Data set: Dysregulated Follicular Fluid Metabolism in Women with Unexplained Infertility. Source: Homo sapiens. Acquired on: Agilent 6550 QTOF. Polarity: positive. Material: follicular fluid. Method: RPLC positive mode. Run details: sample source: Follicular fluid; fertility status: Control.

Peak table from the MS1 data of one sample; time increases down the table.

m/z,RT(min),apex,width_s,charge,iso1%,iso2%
268.1001,19.12,5.2e2,154,-,-,-
160.0947,19.12,4.5e2,23,-,-,-
103.0530,19.16,5.6e2,17,-,-,-
205.0354,19.16,5.2e2,41,-,-,-
312.7698,19.16,4.7e2,71,-,-,-
286.9301,19.16,4.4e2,56,-,-,-
302.9566,19.16,4.0e2,17,-,-,-
100.0771,19.20,6.2e3,33,1,11,-
171.0581,19.20,8.3e2,70,-,-,-
138.0232,19.20,5.5e2,135,-,-,-
102.9681,19.20,5.2e2,45,-,-,-
144.0404,19.20,4.7e2,40,-,-,-
173.0138,19.24,8.3e2,41,-,-,-
434.8527,19.24,5.9e2,84,-,-,-
187.1048,19.24,5.7e2,176,-,-,-
251.0869,19.24,4.2e2,18,-,-,-
259.0525,19.32,1.3e3,86,-,-,-
157.9728,19.32,7.6e2,75,-,-,-
100.0512,19.32,6.0e2,58,-,-,-
128.0566,19.35,1.1e3,26,-,-,-
120.0877,19.35,9.1e2,23,-,-,-
259.0810,19.35,6.0e2,15,-,-,-
150.9817,19.35,5.0e2,52,-,-,-
207.0588,19.35,4.7e2,104,-,-,-
178.1039,19.35,4.4e2,11,-,-,-
378.8902,19.35,4.3e2,55,-,-,-
172.0025,19.37,1.5e3,33,-,-,-
211.0850,19.37,6.0e2,39,-,-,-
429.3668,19.37,5.9e2,10,-,-,-
153.0608,19.40,6.9e2,30,-,-,-
150.0541,19.40,6.6e2,194,-,-,-
135.9659,19.40,5.7e2,44,-,-,-
223.1292,19.40,4.6e2,44,-,-,-
281.0911,19.40,4.4e2,26,-,-,-
231.0489,19.42,6.8e2,49,-,-,-
236.0659,19.42,5.3e2,27,-,-,-
188.0877,19.42,4.8e2,22,-,-,-
161.0935,19.42,4.3e2,46,-,-,-
100.0353,19.48,8.7e2,39,-,-,-
119.5662,19.48,7.9e2,25,-,-,-
200.0890,19.48,7.6e2,104,-,-,-
206.0983,19.48,4.8e2,51,-,-,-
158.0746,19.53,7.4e2,45,-,-,-
161.0684,19.53,6.6e2,24,-,-,-
147.9805,19.53,6.3e2,50,-,-,-
237.0612,19.53,5.8e2,15,-,-,-
207.0970,19.53,5.0e2,13,-,-,-
263.2326,19.53,4.3e2,44,-,-,-
181.9842,19.53,4.3e2,57,-,-,-
111.9673,19.55,4.6e2,22,-,-,-
236.1457,19.57,6.1e2,65,-,-,-
149.1301,19.57,5.7e2,28,-,-,-
100.0491,19.57,4.9e2,17,-,-,-
170.9921,19.57,4.2e2,10,-,-,-
166.0485,19.60,6.6e2,146,-,-,-
165.1248,19.60,4.0e2,19,-,-,-
165.0520,19.62,1.0e3,163,-,-,-
231.0828,19.62,4.5e2,8,-,-,-
161.0563,19.67,9.9e2,32,-,-,-
211.0579,19.67,8.6e2,8,-,-,-
171.0589,19.67,7.5e2,198,-,-,-
129.0661,19.67,5.9e2,18,-,-,-
205.0424,19.67,4.9e2,32,-,-,-
194.0091,19.67,4.6e2,42,-,-,-
223.0897,19.67,4.5e2,8,-,-,-
172.0142,19.71,1.5e3,162,-,-,-
193.0463,19.71,8.6e2,148,-,-,-
165.0614,19.71,5.6e2,32,-,-,-
216.0227,19.71,4.2e2,16,-,-,-
144.0627,19.72,8.0e2,200,-,-,-
179.1398,19.72,5.2e2,53,-,-,-
171.9798,19.72,5.2e2,64,-,-,-
383.3254,19.72,4.6e2,29,-,-,-
286.9296,19.72,4.0e2,14,-,-,-
157.0505,19.74,9.4e2,42,-,-,-
171.1111,19.74,6.2e2,20,-,-,-
221.0717,19.76,5.7e2,14,-,-,-
284.9308,19.76,5.2e2,67,-,-,-
101.9923,19.76,5.1e2,26,-,-,-
155.0676,19.76,4.7e2,30,-,-,-
183.9109,19.76,4.4e2,33,-,-,-
282.0794,19.79,6.7e2,99,-,-,-
133.0406,19.79,6.2e2,45,-,-,-
154.1299,19.79,4.0e2,12,-,-,-
157.9724,19.81,8.4e2,10,-,-,-
141.0991,19.81,8.3e2,142,-,-,-
174.0730,19.81,7.3e2,115,-,-,-
118.0219,19.81,4.5e2,35,-,-,-
177.1243,19.81,4.1e2,42,-,-,-
362.8578,19.81,4.1e2,18,-,-,-
189.0185,19.86,1.1e3,23,-,-,-
131.0125,19.86,5.9e2,27,-,-,-
166.0838,19.86,5.4e2,144,-,-,-
145.0999,19.86,5.3e2,141,-,-,-
124.0833,19.86,4.1e2,9,-,-,-
126.0907,19.86,4.0e2,14,-,-,-
119.5669,19.90,6.8e2,9,-,-,-
182.0614,19.90,5.9e2,33,-,-,-
138.9614,19.90,4.1e2,53,-,-,-
108.0432,19.92,1.7e3,67,-,-,-
201.0987,19.92,7.4e2,97,-,-,-
203.0483,19.92,6.6e2,31,-,-,-
143.0794,19.92,4.9e2,49,-,-,-
252.1059,19.92,4.4e2,47,-,-,-
128.0570,19.93,1.3e3,76,-,-,-
100.0500,19.93,7.2e2,9,-,-,-
111.0083,19.93,5.7e2,26,-,-,-
278.9674,19.93,5.1e2,34,-,-,-
102.1261,19.93,4.9e2,63,-,-,-
255.1030,19.93,4.8e2,24,-,-,-
161.9955,19.93,4.6e2,5,-,-,-
258.9664,19.93,4.4e2,9,-,-,-
143.9570,19.93,4.1e2,39,-,-,-
133.0992,19.95,6.0e2,44,-,-,-
229.0646,19.95,5.2e2,16,-,-,-
191.1028,19.95,4.6e2,65,-,-,-
167.1084,19.99,5.8e2,22,-,-,-
284.9320,19.99,5.3e2,22,-,-,-
334.0165,19.99,5.0e2,15,-,-,-
196.0685,20.00,4.5e2,10,-,-,-
128.1054,20.00,4.1e2,32,-,-,-
120.0994,20.05,5.6e2,25,-,-,-
131.0498,20.05,5.1e2,103,-,-,-
129.0662,20.05,4.0e2,17,-,-,-
153.0606,20.10,7.2e2,29,-,-,-
219.0217,20.10,5.1e2,34,-,-,-
109.0256,20.10,4.4e2,56,-,-,-
281.0897,20.10,4.3e2,53,-,-,-
142.0837,20.10,4.2e2,41,-,-,-
285.0551,20.10,4.1e2,19,-,-,-
211.0573,20.13,7.0e2,26,-,-,-
101.0322,20.13,6.2e2,41,-,-,-
147.9802,20.13,5.7e2,44,-,-,-
122.0790,20.13,5.4e2,39,-,-,-
259.1116,20.13,5.2e2,69,-,-,-
164.0438,20.13,4.4e2,9,-,-,-
215.0536,20.13,4.2e2,25,-,-,-
663.4461,20.15,5.9e2,24,-,-,-
231.0517,20.15,4.5e2,17,-,-,-
510.8349,20.15,4.0e2,16,-,-,-
120.0869,20.19,1.1e3,12,-,-,-
197.0760,20.19,6.1e2,10,-,-,-
157.9703,20.19,5.5e2,18,-,-,-
215.0133,20.19,5.3e2,13,-,-,-
211.0841,20.20,6.2e2,10,-,-,-
183.0633,20.20,4.5e2,39,-,-,-
100.0489,20.25,6.1e2,30,-,-,-
205.0434,20.25,4.7e2,20,-,-,-
247.1402,20.25,4.5e2,12,-,-,-
163.1098,20.25,4.1e2,11,-,-,-
263.2327,20.25,4.0e2,19,-,-,-
134.0590,20.30,5.1e2,18,-,-,-
215.0840,20.31,7.9e2,15,-,-,-
200.9974,20.31,6.2e2,18,-,-,-
132.8996,20.31,4.9e2,12,-,-,-
161.0125,20.31,4.5e2,22,-,-,-
256.0458,20.33,5.2e2,22,-,-,-
115.9581,20.33,4.0e2,18,-,-,-
178.9925,20.35,5.5e2,72,-,-,-
199.0852,20.35,5.4e2,12,-,-,-
150.0885,20.35,4.8e2,13,-,-,-
251.0880,20.35,4.3e2,11,-,-,-
182.0643,20.35,4.1e2,14,-,-,-
189.0180,20.39,1.0e3,21,-,-,-
159.0648,20.39,5.6e2,10,-,-,-
195.0983,20.39,5.6e2,13,-,-,-
149.9974,20.39,4.9e2,47,-,-,-
231.0846,20.39,4.4e2,18,-,-,-
164.0502,20.43,7.0e2,29,-,-,-
138.0229,20.43,5.3e2,37,-,-,-
194.0094,20.43,4.5e2,45,-,-,-
165.0175,20.43,4.5e2,11,-,-,-
229.0663,20.43,4.4e2,45,-,-,-
178.1047,20.43,4.1e2,36,-,-,-
146.0783,20.46,1.5e3,83,-,-,-
172.0031,20.46,1.3e3,40,-,-,-
169.0488,20.46,6.9e2,76,-,-,-
215.0554,20.46,6.9e2,63,-,-,-
102.9463,20.46,6.1e2,67,-,-,-
201.0032,20.46,5.3e2,12,-,-,-
241.9527,20.46,5.3e2,218,-,-,-
154.1300,20.46,4.1e2,32,-,-,-
122.0239,20.46,4.0e2,13,-,-,-
165.0618,20.51,6.0e2,8,-,-,-
166.0479,20.51,6.0e2,10,-,-,-
199.9740,20.51,4.9e2,39,-,-,-
252.1053,20.51,4.2e2,21,-,-,-
155.0682,20.53,5.7e2,82,-,-,-
103.0361,20.53,4.8e2,41,-,-,-
161.0167,20.53,4.5e2,9,-,-,-
221.0741,20.55,6.4e2,88,-,-,-
133.0414,20.55,5.7e2,22,-,-,-
211.0832,20.55,5.1e2,17,-,-,-
127.0837,20.55,4.9e2,27,-,-,-
293.2401,20.55,4.5e2,25,-,-,-
101.9926,20.55,4.1e2,27,-,-,-
147.0494,20.59,1.5e3,23,-,-,-
190.1226,20.59,6.0e2,84,-,-,-
275.0066,20.59,5.3e2,19,-,-,-
134.0597,20.59,5.2e2,25,-,-,-
188.1724,20.59,4.7e2,14,-,-,-
128.0704,20.63,1.1e3,55,-,-,-
542.5869,20.63,5.2e2,71,-,-,-
100.0509,20.63,4.6e2,34,-,-,-
251.0873,20.63,4.0e2,15,-,-,-
145.0342,20.66,8.0e2,93,-,-,-
161.0690,20.66,7.5e2,35,-,-,-
207.0598,20.66,5.6e2,63,-,-,-
165.0162,20.66,5.4e2,42,-,-,-
383.3263,20.66,5.1e2,47,-,-,-
275.9763,20.66,4.6e2,16,-,-,-
205.1187,20.66,4.4e2,17,-,-,-
133.9833,20.70,9.4e2,103,-,-,-
255.1062,20.70,4.9e2,14,-,-,-
157.9690,20.70,4.9e2,42,-,-,-
160.0930,20.70,4.8e2,27,-,-,-
133.0622,20.74,6.3e2,56,-,-,-
254.8957,20.74,5.3e2,29,-,-,-
141.0886,20.74,4.2e2,13,-,-,-
122.0790,20.78,4.7e2,11,-,-,-
189.0650,20.78,4.5e2,18,-,-,-
225.1462,20.78,4.0e2,25,-,-,-
227.0734,20.82,5.8e2,56,-,-,-
231.0807,20.82,5.6e2,37,-,-,-
159.1129,20.82,4.6e2,20,-,-,-
164.0449,20.82,4.6e2,29,-,-,-
107.0245,20.82,4.4e2,38,-,-,-
148.0385,20.85,9.4e2,220,-,-,-
267.0781,20.85,6.3e2,111,-,-,-
211.0562,20.85,6.2e2,20,-,-,-
223.0912,20.85,4.1e2,40,-,-,-
120.0897,20.89,8.5e2,16,-,-,-
153.0604,20.89,7.9e2,33,-,-,-
211.0873,20.89,5.9e2,26,-,-,-
252.7981,20.89,5.6e2,37,-,-,-
119.5661,20.89,4.4e2,74,-,-,-
128.1054,20.89,4.2e2,14,-,-,-
146.0588,20.93,1.4e3,78,-,-,-
256.0455,20.93,5.8e2,52,-,-,-
200.9974,20.93,5.6e2,18,-,-,-
191.1027,20.93,5.4e2,94,-,-,-
235.0904,20.93,4.7e2,33,-,-,-
163.1099,20.93,4.4e2,96,-,-,-
147.9801,20.93,4.2e2,33,-,-,-
100.0792,20.97,6.7e3,125,-,-,-
131.9802,20.97,5.1e2,56,-,-,-
197.0768,20.97,4.7e2,30,-,-,-
243.1029,20.97,4.2e2,21,-,-,-
199.0475,21.01,6.5e2,40,-,-,-
255.1026,21.01,5.9e2,27,-,-,-
117.9920,21.01,5.3e2,68,-,-,-
128.1413,21.01,4.6e2,48,-,-,-
357.0558,21.01,4.2e2,57,-,-,-
334.0185,21.01,4.2e2,63,-,-,-
111.0087,21.04,5.4e2,64,-,-,-
246.0732,21.04,5.4e2,74,-,-,-
120.0815,21.08,9.4e2,16,-,-,-
174.0731,21.08,6.5e2,55,-,-,-
171.9802,21.08,5.2e2,92,-,-,-
362.6951,21.08,4.4e2,44,-,-,-
223.1289,21.08,4.4e2,33,-,-,-
127.9772,21.09,5.3e2,120,-,-,-
179.1392,21.09,4.9e2,37,-,-,-
106.0638,21.09,4.9e2,81,-,-,-
663.4453,21.09,4.7e2,59,-,-,-
301.9630,21.09,4.6e2,113,-,-,-
149.9410,21.09,4.5e2,70,-,-,-
147.1134,21.09,4.5e2,108,-,-,-
158.1151,21.09,4.1e2,16,-,-,-
229.0639,21.09,4.0e2,21,-,-,-
189.0180,21.11,1.1e3,39,-,-,-
122.0786,21.11,4.8e2,33,-,-,-
370.7115,21.11,4.2e2,23,-,-,-
231.0508,21.15,6.3e2,34,-,-,-
254.8195,21.15,4.9e2,107,-,-,-
158.0153,21.15,4.6e2,52,-,-,-
175.1137,21.19,5.8e2,132,-,-,-
146.9774,21.19,4.5e2,12,-,-,-
133.0631,21.19,4.2e2,26,-,-,-
172.0031,21.22,1.2e3,21,-,-,-
165.0524,21.22,9.5e2,108,-,-,-
161.0563,21.22,8.3e2,28,-,-,-
211.0573,21.22,7.6e2,77,-,-,-
160.0017,21.22,4.4e2,47,-,-,-
167.0676,21.26,9.1e2,123,-,-,-
173.0129,21.26,7.7e2,23,-,-,-
181.0820,21.26,7.4e2,13,-,-,-
117.9912,21.27,6.1e2,66,-,-,-
131.0112,21.27,5.4e2,20,-,-,-
135.9660,21.27,4.5e2,26,-,-,-
148.0941,21.27,4.2e2,71,-,-,-
215.0577,21.31,5.5e2,15,-,-,-
297.2381,21.31,5.4e2,16,-,-,-
281.0908,21.31,4.3e2,47,-,-,-
189.0696,21.31,4.3e2,27,-,-,-
161.0924,21.36,5.0e2,29,-,-,-
142.0841,21.36,4.1e2,47,-,-,-
153.0632,21.39,7.3e2,74,-,-,-
206.0989,21.41,4.3e2,90,-,-,-
247.1384,21.41,4.2e2,38,-,-,-
259.0531,21.45,8.0e2,38,-,-,-
137.1304,21.47,6.0e2,112,-,-,-
195.0045,21.47,4.5e2,31,-,-,-
418.6561,21.47,4.0e2,16,-,-,-
179.1401,21.48,5.7e2,18,-,-,-
194.0090,21.48,5.2e2,55,-,-,-
157.9726,21.48,4.9e2,13,-,-,-
383.3257,21.48,4.9e2,50,-,-,-
133.0149,21.48,4.4e2,29,-,-,-
259.0811,21.53,5.1e2,24,-,-,-
158.0182,21.53,4.8e2,32,-,-,-
136.0382,21.56,5.8e2,37,-,-,-
155.0670,21.56,5.7e2,18,-,-,-
166.0842,21.56,5.6e2,40,-,-,-
187.1057,21.56,5.2e2,54,-,-,-
207.1345,21.56,4.6e2,48,-,-,-
510.8330,21.56,4.5e2,62,-,-,-
145.9961,21.56,4.0e2,12,-,-,-
100.0804,21.58,5.6e3,11,-,-,-
133.0629,21.58,4.9e2,5,-,-,-
215.0570,21.60,6.5e2,7,-,-,-
211.0847,21.60,5.5e2,23,-,-,-
161.0096,21.60,4.8e2,31,-,-,-
159.0764,21.60,4.6e2,17,-,-,-
213.1049,21.60,4.2e2,18,-,-,-
256.0425,21.64,5.6e2,16,-,-,-
100.0766,21.65,6.2e3,26,-,-,-
150.0875,21.65,5.7e2,33,-,-,-
165.0628,21.65,4.5e2,12,-,-,-
146.9774,21.65,4.2e2,19,-,-,-
160.0929,21.65,4.1e2,13,-,-,-
144.0628,21.67,7.5e2,76,-,-,-
133.9827,21.67,7.1e2,7,-,-,-
201.0992,21.67,5.9e2,50,-,-,-
175.1134,21.67,5.0e2,16,-,-,-
277.9731,21.67,4.9e2,40,-,-,-
225.1083,21.67,4.6e2,57,-,-,-
254.0832,21.67,4.5e2,16,-,-,-
167.1403,21.67,4.2e2,91,-,-,-
102.0536,21.71,5.7e2,100,-,-,-
131.0121,21.71,5.5e2,15,-,-,-
100.0488,21.76,5.7e2,20,-,-,-
197.0740,21.76,5.3e2,26,-,-,-
161.0928,21.76,5.2e2,53,-,-,-
165.0166,21.76,5.2e2,23,-,-,-
275.9775,21.76,5.2e2,36,-,-,-
259.1120,21.76,4.6e2,87,-,-,-
143.0795,21.76,4.5e2,17,-,-,-
234.0728,21.76,4.4e2,24,-,-,-
223.0917,21.76,4.3e2,11,-,-,-
157.0503,21.78,1.0e3,51,-,-,-
126.0569,21.78,5.7e2,17,-,-,-
138.9618,21.78,4.4e2,18,-,-,-
178.0686,21.79,1.0e3,80,-,-,-
195.1335,21.79,8.6e2,24,-,-,-
284.9298,21.79,5.8e2,59,-,-,-
100.9547,21.79,5.1e2,76,-,-,-
133.0143,21.79,4.3e2,14,-,-,-
286.9303,21.79,4.2e2,65,-,-,-
262.9265,21.83,5.9e2,44,-,-,-
229.0657,21.83,5.5e2,45,-,-,-
221.0712,21.83,5.0e2,13,-,-,-
129.0652,21.83,4.9e2,27,-,-,-
138.0236,21.83,4.7e2,61,-,-,-
243.1033,21.83,4.4e2,34,-,-,-
197.0287,21.85,1.1e3,57,-,-,-
107.0244,21.85,5.6e2,35,-,-,-
131.9826,21.85,5.3e2,31,-,-,-
117.0686,21.85,5.1e2,26,-,-,-
101.0583,21.85,4.8e2,7,-,-,-
165.1242,21.85,4.7e2,26,-,-,-
155.0684,21.86,7.2e2,23,-,-,-
136.9641,21.86,6.0e2,8,-,-,-
227.0753,21.86,5.4e2,44,-,-,-
267.0741,21.86,4.8e2,13,-,-,-
193.0486,21.86,4.4e2,10,-,-,-
147.9803,21.86,4.0e2,26,-,-,-
173.0483,21.88,1.5e3,51,-,-,-
141.0960,21.88,6.1e2,16,-,-,-
190.9386,21.88,6.0e2,17,-,-,-
237.0625,21.88,5.8e2,10,-,-,-
160.0017,21.88,4.9e2,27,-,-,-
120.0898,21.93,1.0e3,43,-,-,-
158.0736,21.93,8.0e2,131,-,-,-
300.9608,21.93,4.3e2,32,-,-,-
120.1002,21.95,5.2e2,20,-,-,-
136.9289,21.95,5.2e2,17,-,-,-
171.9794,21.95,4.4e2,18,-,-,-
259.0787,21.95,4.1e2,15,-,-,-
258.9250,21.95,4.0e2,27,-,-,-
120.0301,21.99,5.2e2,22,-,-,-
259.0538,22.02,8.2e2,24,-,-,-
267.0802,22.02,5.4e2,16,-,-,-
213.0723,22.04,5.9e2,28,-,-,-
175.1138,22.04,5.1e2,42,-,-,-
142.0836,22.04,5.1e2,14,-,-,-
158.1151,22.04,4.4e2,15,-,-,-
164.0681,22.04,4.2e2,10,-,-,-
101.0772,22.06,5.8e2,17,-,-,-
219.0228,22.06,5.0e2,16,-,-,-
